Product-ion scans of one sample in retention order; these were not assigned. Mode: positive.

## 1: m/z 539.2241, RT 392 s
132.101 [146]
143.082 [99]
147.115 [107]
162.114 [252]
180.099 [117]
203.081 [132]
215.186 [120]
235.100 [109]
345.055 [99]
371.271 [115]
399.240 [108]
401.292 [145]
402.187 [113]
416.070 [146]
417.199 [142]
436.219 [106]
479.206 [171]
539.229 [999]

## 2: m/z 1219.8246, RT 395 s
245.153 [32]
271.168 [68]
335.236 [147]
336.238 [42]
353.247 [885]
354.250 [233]
355.256 [29]
371.258 [421]
372.261 [103]
389.268 [999]
390.271 [222]
391.275 [38]
407.278 [135]
408.282 [38]
795.540 [52]
813.551 [209]
814.554 [109]
815.556 [29]

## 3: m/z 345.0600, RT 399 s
119.086 [48]
137.024 [66]
174.100 [45]
191.108 [45]
223.110 [45]
241.158 [45]
255.138 [82]
256.037 [83]
260.032 [46]
269.153 [43]
272.028 [70]
273.042 [86]
285.035 [49]
302.042 [68]
329.026 [109]
330.036 [999]
331.040 [117]
345.060 [616]

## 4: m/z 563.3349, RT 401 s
124.077 [240]
126.021 [368]
135.118 [217]
136.073 [203]
147.118 [207]
158.126 [178]
180.103 [974]
241.194 [196]
246.078 [205]
277.218 [186]
369.169 [408]
370.186 [176]
381.253 [201]
420.221 [201]
438.319 [721]
439.317 [430]
561.333 [192]
563.339 [999]

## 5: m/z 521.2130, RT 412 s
194.118 [109]
195.094 [109]
235.091 [134]
262.167 [107]
279.056 [131]
311.156 [107]
343.156 [126]
360.673 [107]
361.237 [172]
388.260 [121]
389.253 [106]
391.187 [107]
392.147 [106]
417.145 [139]
422.326 [273]
461.187 [145]
470.331 [109]
521.214 [999]

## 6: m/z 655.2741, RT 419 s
138.054 [95]
202.081 [229]
221.151 [94]
251.099 [105]
258.109 [116]
271.168 [95]
299.131 [101]
309.203 [153]
313.153 [396]
314.148 [102]
324.660 [89]
325.153 [369]
326.154 [101]
351.191 [92]
355.122 [187]
361.194 [94]
429.257 [199]
655.278 [999]

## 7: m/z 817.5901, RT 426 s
159.116 [26]
213.163 [36]
241.194 [23]
245.154 [69]
247.169 [27]
259.170 [23]
319.243 [46]
337.253 [130]
338.256 [32]
355.267 [999]
355.883 [39]
356.268 [763]
357.270 [82]
373.277 [900]
374.278 [406]
375.280 [51]
391.285 [47]

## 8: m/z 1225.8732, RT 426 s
355.265 [618]
356.267 [165]
373.276 [999]
374.278 [267]
375.280 [39]
391.285 [75]
799.574 [60]
800.577 [29]
817.585 [233]
818.589 [101]
819.590 [27]

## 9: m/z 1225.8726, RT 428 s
355.264 [565]
356.267 [127]
373.275 [999]
374.277 [236]
375.279 [30]
391.284 [67]
799.572 [44]
800.576 [33]
817.583 [183]
818.587 [95]
819.590 [21]

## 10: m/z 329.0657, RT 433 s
145.102 [66]
161.060 [59]
168.057 [53]
193.121 [78]
212.057 [50]
228.043 [64]
241.051 [58]
243.137 [66]
255.133 [64]
256.034 [118]
257.043 [75]
285.045 [81]
286.045 [124]
313.033 [105]
314.043 [999]
315.043 [180]
316.051 [114]
329.065 [521]

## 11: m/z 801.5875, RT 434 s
245.153 [39]
319.240 [23]
337.252 [49]
355.264 [999]
356.266 [280]
357.271 [46]
373.274 [390]
374.277 [109]
387.179 [44]
388.184 [27]

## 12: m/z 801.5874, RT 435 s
145.098 [21]
159.118 [21]
213.167 [21]
227.181 [29]
245.155 [44]
319.238 [46]
337.253 [43]
338.253 [22]
352.158 [22]
355.263 [999]
356.267 [283]
357.274 [59]
369.162 [22]
373.273 [353]
374.275 [121]
375.280 [32]
387.180 [72]
388.182 [34]

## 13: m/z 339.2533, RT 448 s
105.066 [145]
107.067 [110]
124.076 [156]
178.057 [195]
180.102 [999]
181.102 [232]
204.036 [112]
205.037 [127]
206.047 [236]
222.044 [381]
224.059 [233]
240.054 [110]
242.068 [245]
258.064 [133]
269.117 [122]
321.264 [144]
337.232 [119]
339.251 [271]

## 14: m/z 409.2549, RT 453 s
109.104 [125]
124.074 [174]
159.113 [132]
161.129 [127]
173.133 [169]
175.144 [124]
179.185 [132]
180.101 [213]
241.069 [139]
241.174 [132]
247.166 [179]
257.053 [138]
337.250 [141]
338.218 [141]
349.141 [153]
355.268 [377]
407.241 [187]
409.259 [999]

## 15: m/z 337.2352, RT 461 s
95.084 [70]
123.882 [76]
129.063 [88]
163.142 [121]
197.131 [82]
199.076 [83]
223.077 [146]
238.112 [84]
247.079 [103]
256.060 [88]
265.085 [169]
266.088 [69]
268.073 [999]
269.079 [112]
283.094 [618]
284.106 [83]
335.217 [142]
337.234 [540]

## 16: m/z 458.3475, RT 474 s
167.147 [139]
169.105 [152]
177.161 [166]
193.125 [189]
232.149 [142]
251.236 [155]
272.137 [202]
297.240 [160]
299.201 [584]
300.203 [140]
309.183 [181]
315.259 [178]
327.197 [557]
328.195 [144]
337.185 [145]
353.275 [150]
363.302 [155]
458.345 [999]

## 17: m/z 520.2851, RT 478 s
157.100 [91]
197.131 [92]
312.175 [166]
327.200 [99]
370.180 [297]
371.184 [189]
384.199 [166]
385.202 [99]
398.211 [467]
399.209 [210]
412.226 [371]
413.231 [790]
414.237 [137]
415.241 [159]
434.250 [172]
517.381 [225]
518.389 [100]
520.287 [999]

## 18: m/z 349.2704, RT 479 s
107.087 [157]
133.105 [132]
165.089 [213]
166.089 [135]
167.074 [170]
175.113 [116]
193.121 [999]
194.129 [138]
199.158 [123]
206.110 [128]
245.011 [113]
257.193 [113]
259.110 [116]
259.206 [167]
270.014 [115]
277.139 [120]
285.205 [116]
349.266 [366]

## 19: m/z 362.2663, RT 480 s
59.938 [77]
100.078 [73]
126.064 [76]
135.114 [70]
143.085 [85]
161.059 [74]
162.027 [77]
168.143 [76]
208.109 [70]
246.160 [83]
255.176 [72]
269.177 [102]
297.133 [74]
304.243 [83]
319.054 [72]
339.228 [76]
345.056 [82]
362.263 [999]

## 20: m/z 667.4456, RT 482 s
223.101 [45]
241.111 [78]
259.121 [86]
260.123 [26]
337.234 [74]
353.149 [23]
353.201 [616]
354.204 [126]
355.204 [29]
371.210 [999]
372.213 [199]
373.217 [39]
389.221 [130]
667.447 [235]

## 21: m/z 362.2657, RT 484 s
145.098 [141]
161.054 [144]
163.077 [144]
176.041 [133]
180.008 [154]
212.105 [137]
213.056 [163]
248.113 [135]
250.086 [184]
260.089 [139]
267.066 [156]
271.142 [152]
275.170 [175]
285.071 [146]
337.973 [152]
341.144 [163]
360.236 [169]
362.263 [999]

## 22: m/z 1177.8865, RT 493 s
339.268 [44]
357.281 [999]
358.283 [352]
359.285 [39]
375.289 [137]
376.292 [40]
393.301 [26]
785.593 [23]

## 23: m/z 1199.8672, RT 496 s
357.277 [109]
358.281 [43]
395.182 [26]
413.191 [41]
415.281 [999]
416.284 [287]
417.286 [57]
433.291 [180]
434.291 [66]
459.338 [38]
460.346 [20]
807.569 [37]

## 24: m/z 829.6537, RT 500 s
135.115 [97]
159.137 [84]
201.163 [104]
217.189 [79]
229.195 [95]
243.209 [97]
299.256 [110]
357.278 [605]
358.283 [296]
365.322 [159]
366.320 [82]
383.330 [573]
384.334 [200]
394.263 [76]
401.341 [999]
402.343 [209]
419.362 [99]
420.350 [110]

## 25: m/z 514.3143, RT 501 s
104.106 [178]
119.089 [119]
121.098 [102]
124.039 [999]
125.044 [114]
184.073 [592]
201.126 [106]
207.141 [141]
227.179 [131]
247.166 [95]
255.211 [116]
355.265 [404]
356.268 [95]
415.286 [91]
416.282 [94]
500.322 [130]
511.338 [101]
514.313 [306]

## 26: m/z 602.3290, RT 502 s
122.059 [183]
140.068 [281]
144.066 [99]
152.069 [167]
188.091 [539]
206.101 [123]
220.035 [181]
276.063 [90]
299.257 [999]
300.262 [193]
357.281 [103]
500.276 [155]
501.276 [91]
518.289 [474]
519.286 [169]
522.380 [147]
523.379 [170]
548.312 [99]

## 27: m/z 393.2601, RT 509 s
98.063 [56]
109.099 [106]
121.097 [63]
138.091 [60]
157.105 [64]
164.069 [54]
196.137 [67]
204.037 [56]
215.185 [68]
219.099 [93]
222.080 [54]
251.046 [61]
319.185 [61]
320.141 [67]
347.180 [68]
355.200 [83]
391.294 [69]
393.259 [999]

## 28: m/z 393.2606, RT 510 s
109.105 [92]
118.054 [84]
123.113 [148]
128.108 [85]
133.103 [92]
149.049 [92]
164.085 [84]
165.088 [105]
212.102 [85]
234.193 [88]
238.094 [87]
291.136 [122]
302.135 [87]
303.193 [85]
305.187 [90]
337.204 [128]
391.228 [123]
393.259 [999]

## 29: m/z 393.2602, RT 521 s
153.048 [91]
187.189 [101]
206.107 [94]
215.039 [113]
219.128 [92]
250.109 [86]
257.841 [94]
331.218 [104]
333.167 [107]
337.209 [95]
340.053 [91]
347.190 [99]
355.212 [268]
356.228 [87]
373.156 [124]
373.225 [106]
391.246 [602]
393.261 [999]

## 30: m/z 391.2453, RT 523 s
91.052 [77]
111.062 [66]
115.054 [70]
141.002 [68]
163.035 [67]
175.140 [96]
209.149 [71]
267.161 [100]
297.990 [75]
309.145 [91]
313.075 [69]
331.070 [67]
337.204 [113]
359.180 [69]
373.226 [101]
378.839 [66]
389.075 [71]
391.245 [999]

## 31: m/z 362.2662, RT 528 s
106.077 [122]
107.084 [107]
109.097 [112]
131.001 [114]
136.925 [117]
137.060 [109]
143.084 [175]
147.114 [219]
166.080 [211]
198.058 [110]
203.111 [265]
221.114 [217]
242.209 [117]
275.120 [109]
307.099 [109]
335.184 [112]
356.223 [109]
362.265 [999]

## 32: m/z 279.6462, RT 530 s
104.108 [306]
112.990 [366]
118.920 [452]
125.002 [281]
130.998 [264]
135.117 [268]
135.921 [385]
136.929 [470]
149.021 [412]
154.941 [368]
162.945 [503]
172.951 [523]
180.956 [272]
184.072 [999]
192.956 [334]
198.969 [288]
210.968 [301]
234.124 [363]

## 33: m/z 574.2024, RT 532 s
106.073 [131]
145.058 [136]
240.003 [124]
245.148 [187]
273.843 [139]
313.271 [455]
381.238 [176]
395.177 [248]
397.095 [127]
412.122 [222]
453.171 [300]
464.416 [129]
501.132 [139]
514.148 [139]
556.192 [999]
557.193 [636]
558.194 [207]
574.207 [153]

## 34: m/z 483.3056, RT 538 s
123.114 [65]
154.095 [73]
161.074 [70]
165.090 [66]
166.013 [67]
177.052 [66]
184.077 [78]
247.084 [78]
248.922 [77]
263.234 [74]
291.153 [65]
367.173 [79]
390.190 [66]
399.276 [67]
409.425 [66]
468.307 [67]
481.290 [170]
483.307 [999]

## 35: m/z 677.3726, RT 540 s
107.051 [50]
147.117 [49]
180.094 [49]
265.095 [56]
275.114 [53]
301.031 [51]
347.127 [53]
347.212 [48]
354.198 [50]
366.165 [51]
380.245 [68]
385.199 [50]
407.111 [50]
515.329 [75]
516.315 [74]
619.305 [49]
674.412 [48]
677.372 [999]

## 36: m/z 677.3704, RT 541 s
137.132 [151]
155.109 [126]
236.056 [128]
286.320 [137]
295.234 [145]
335.192 [153]
347.108 [128]
353.294 [145]
363.098 [137]
365.271 [132]
391.237 [180]
392.246 [192]
395.074 [132]
432.266 [126]
462.701 [143]
505.162 [135]
639.185 [139]
677.372 [999]

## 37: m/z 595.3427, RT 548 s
126.021 [170]
163.020 [195]
167.039 [142]
175.114 [140]
184.075 [172]
259.129 [154]
279.088 [136]
319.223 [207]
327.226 [142]
330.208 [140]
337.276 [152]
343.267 [148]
344.166 [215]
396.726 [170]
418.191 [186]
446.214 [170]
593.361 [182]
595.345 [999]

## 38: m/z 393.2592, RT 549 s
107.082 [52]
119.087 [63]
121.099 [104]
145.098 [75]
157.128 [68]
189.059 [54]
234.053 [54]
243.221 [61]
246.029 [54]
260.109 [54]
267.160 [76]
325.202 [68]
327.164 [93]
351.195 [54]
369.195 [76]
383.800 [53]
391.247 [249]
393.260 [999]

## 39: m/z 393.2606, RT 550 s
131.004 [65]
155.084 [130]
156.078 [59]
197.070 [58]
209.132 [60]
223.096 [89]
239.132 [57]
243.085 [62]
247.115 [58]
263.176 [59]
265.114 [60]
319.214 [75]
335.187 [103]
343.245 [63]
378.209 [60]
391.243 [192]
391.289 [62]
393.260 [999]

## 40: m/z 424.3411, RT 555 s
123.122 [164]
133.100 [131]
135.111 [193]
144.099 [207]
151.080 [204]
161.132 [144]
191.105 [122]
193.162 [93]
245.226 [92]
269.035 [95]
282.161 [92]
295.197 [125]
325.153 [117]
336.189 [130]
353.206 [145]
354.199 [99]
406.285 [98]
424.342 [999]

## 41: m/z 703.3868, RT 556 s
104.084 [162]
120.083 [146]
203.107 [140]
253.110 [156]
292.121 [164]
317.175 [201]
319.198 [207]
319.226 [154]
335.184 [442]
337.250 [146]
353.199 [574]
353.279 [166]
371.160 [203]
391.121 [168]
393.258 [326]
539.649 [146]
541.341 [172]
703.390 [999]

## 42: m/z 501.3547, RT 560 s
125.117 [37]
127.039 [37]
156.033 [35]
164.037 [36]
185.049 [40]
207.138 [48]
232.148 [34]
312.200 [34]
313.216 [35]
319.171 [61]
319.242 [38]
387.182 [42]
407.669 [46]
415.316 [34]
483.333 [35]
499.206 [54]
499.370 [209]
501.354 [999]

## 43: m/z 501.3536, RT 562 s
111.047 [34]
121.103 [39]
168.107 [40]
175.148 [32]
177.087 [41]
200.107 [36]
212.149 [32]
243.107 [36]
311.189 [34]
327.155 [36]
328.203 [34]
339.283 [57]
355.149 [36]
365.206 [32]
442.450 [33]
469.360 [42]
499.375 [160]
501.355 [999]

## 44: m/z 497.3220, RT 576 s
135.055 [35]
147.113 [45]
149.131 [34]
153.130 [34]
170.058 [33]
180.102 [48]
184.066 [41]
210.150 [33]
249.113 [35]
253.202 [38]
254.764 [33]
343.168 [38]
348.987 [33]
381.238 [43]
415.277 [37]
454.252 [34]
495.342 [102]
497.322 [999]

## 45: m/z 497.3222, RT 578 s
109.099 [59]
136.075 [51]
163.149 [88]
187.151 [55]
189.162 [91]
191.175 [51]
201.162 [59]
244.958 [59]
249.100 [59]
337.188 [51]
345.196 [57]
351.165 [59]
354.959 [51]
363.264 [64]
388.268 [54]
393.234 [51]
495.309 [110]
497.323 [999]

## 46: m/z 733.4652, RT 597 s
110.106 [21]
153.078 [21]
179.178 [23]
254.786 [24]
301.140 [999]
302.145 [306]
302.689 [26]
303.147 [35]
319.228 [22]
351.090 [22]
444.217 [21]
448.218 [23]
455.312 [536]
455.411 [23]
456.315 [116]
457.317 [68]
464.382 [23]
495.439 [22]

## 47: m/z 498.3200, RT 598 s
106.028 [53]
124.039 [999]
125.040 [98]
135.114 [100]
136.112 [43]
147.117 [97]
159.117 [44]
175.145 [59]
254.078 [44]
273.267 [43]
301.137 [123]
319.118 [43]
361.154 [44]
455.307 [72]
456.314 [60]
480.312 [48]
496.310 [94]
498.323 [112]

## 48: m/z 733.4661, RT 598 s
103.036 [32]
105.129 [33]
182.097 [33]
247.069 [31]
301.139 [999]
301.182 [49]
302.142 [218]
303.150 [66]
304.131 [35]
310.142 [32]
311.284 [32]
399.205 [33]
455.311 [467]
456.320 [109]
537.610 [32]
595.993 [32]
659.036 [37]
671.460 [33]

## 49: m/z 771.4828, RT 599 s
301.121 [93]
301.146 [94]
306.275 [83]
315.182 [97]
323.122 [90]
327.174 [93]
335.202 [88]
337.134 [135]
381.685 [84]
395.277 [110]
455.319 [124]
485.194 [86]
641.745 [88]
647.270 [86]
677.720 [93]
699.144 [88]
717.203 [87]
771.484 [999]

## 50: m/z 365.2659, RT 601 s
94.074 [86]
109.114 [95]
127.914 [95]
130.831 [84]
133.099 [80]
147.119 [122]
161.129 [126]
165.184 [97]
169.015 [77]
170.014 [77]
241.103 [91]
257.136 [100]
267.164 [85]
280.221 [83]
300.889 [92]
314.201 [81]
331.967 [81]
365.266 [999]

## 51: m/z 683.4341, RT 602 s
149.022 [88]
173.141 [92]
181.026 [84]
258.134 [84]
290.157 [87]
339.261 [116]
347.208 [84]
349.007 [134]
379.203 [92]
407.274 [283]
409.288 [118]
427.103 [85]
455.099 [85]
509.814 [85]
520.157 [95]
577.661 [91]
645.231 [147]
683.433 [999]

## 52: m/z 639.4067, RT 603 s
179.137 [129]
188.079 [129]
193.098 [335]
196.090 [132]
214.914 [140]
282.923 [138]
319.222 [142]
327.179 [190]
338.164 [144]
338.266 [129]
341.205 [923]
341.259 [171]
342.209 [495]
343.146 [125]
365.266 [166]
371.210 [136]
455.309 [147]
639.404 [999]

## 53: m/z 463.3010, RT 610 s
88.903 [63]
106.064 [108]
111.047 [64]
121.103 [72]
127.017 [63]
134.102 [71]
147.008 [64]
151.072 [103]
165.046 [63]
171.000 [66]
186.087 [65]
204.020 [68]
243.954 [65]
291.153 [63]
337.177 [65]
349.151 [65]
374.203 [63]
463.304 [999]

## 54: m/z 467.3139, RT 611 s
110.083 [105]
120.095 [100]
151.081 [105]
152.083 [127]
155.010 [116]
158.061 [103]
181.101 [111]
191.120 [125]
201.194 [119]
224.013 [105]
230.883 [103]
311.063 [117]
317.240 [168]
343.201 [105]
424.191 [113]
428.160 [114]
464.302 [106]
467.310 [999]

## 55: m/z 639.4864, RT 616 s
268.159 [38]
319.222 [58]
321.209 [327]
322.212 [58]
337.173 [72]
339.221 [973]
339.928 [44]
340.225 [183]
341.218 [58]
343.208 [63]
346.270 [151]
355.185 [35]
357.229 [999]
358.235 [239]
359.236 [57]
375.241 [382]
376.246 [127]
639.484 [274]

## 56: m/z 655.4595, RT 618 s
170.996 [31]
261.222 [38]
299.115 [35]
335.178 [60]
336.180 [49]
337.182 [726]
338.184 [193]
339.184 [39]
340.184 [25]
353.195 [96]
354.195 [54]
355.192 [999]
356.195 [241]
357.197 [59]
373.202 [67]
637.443 [25]
655.457 [66]

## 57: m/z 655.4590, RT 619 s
261.219 [57]
265.252 [43]
271.084 [44]
283.262 [54]
284.268 [32]
335.170 [75]
336.180 [38]
337.182 [790]
338.185 [204]
339.182 [48]
353.191 [90]
354.196 [40]
355.192 [999]
356.195 [264]
357.197 [70]
373.201 [82]
374.205 [28]
655.454 [48]

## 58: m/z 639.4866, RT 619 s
319.223 [66]
321.211 [167]
322.209 [80]
323.265 [38]
337.198 [48]
337.227 [42]
338.239 [43]
339.221 [999]
340.224 [192]
342.209 [40]
346.270 [73]
357.231 [907]
358.232 [230]
373.226 [42]
375.240 [317]
376.245 [156]
376.297 [48]
639.483 [205]

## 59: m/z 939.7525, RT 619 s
339.219 [212]
340.223 [45]
357.231 [320]
358.234 [85]
375.242 [171]
376.243 [40]
639.487 [999]
640.491 [386]
641.490 [97]

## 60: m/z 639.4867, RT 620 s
165.089 [62]
319.223 [54]
321.207 [183]
336.218 [46]
337.183 [76]
339.220 [983]
340.223 [236]
341.216 [54]
343.222 [50]
346.267 [129]
347.275 [47]
355.204 [47]
357.230 [999]
358.235 [324]
359.232 [61]
375.242 [410]
376.249 [49]
639.485 [244]

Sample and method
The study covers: Homo sapiens, Rattus norvegicus
MS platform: maXis
Preparation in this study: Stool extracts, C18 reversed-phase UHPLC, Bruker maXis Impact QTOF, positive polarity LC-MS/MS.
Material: stool
Method: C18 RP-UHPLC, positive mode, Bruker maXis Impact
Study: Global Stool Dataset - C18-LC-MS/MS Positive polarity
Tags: Stool
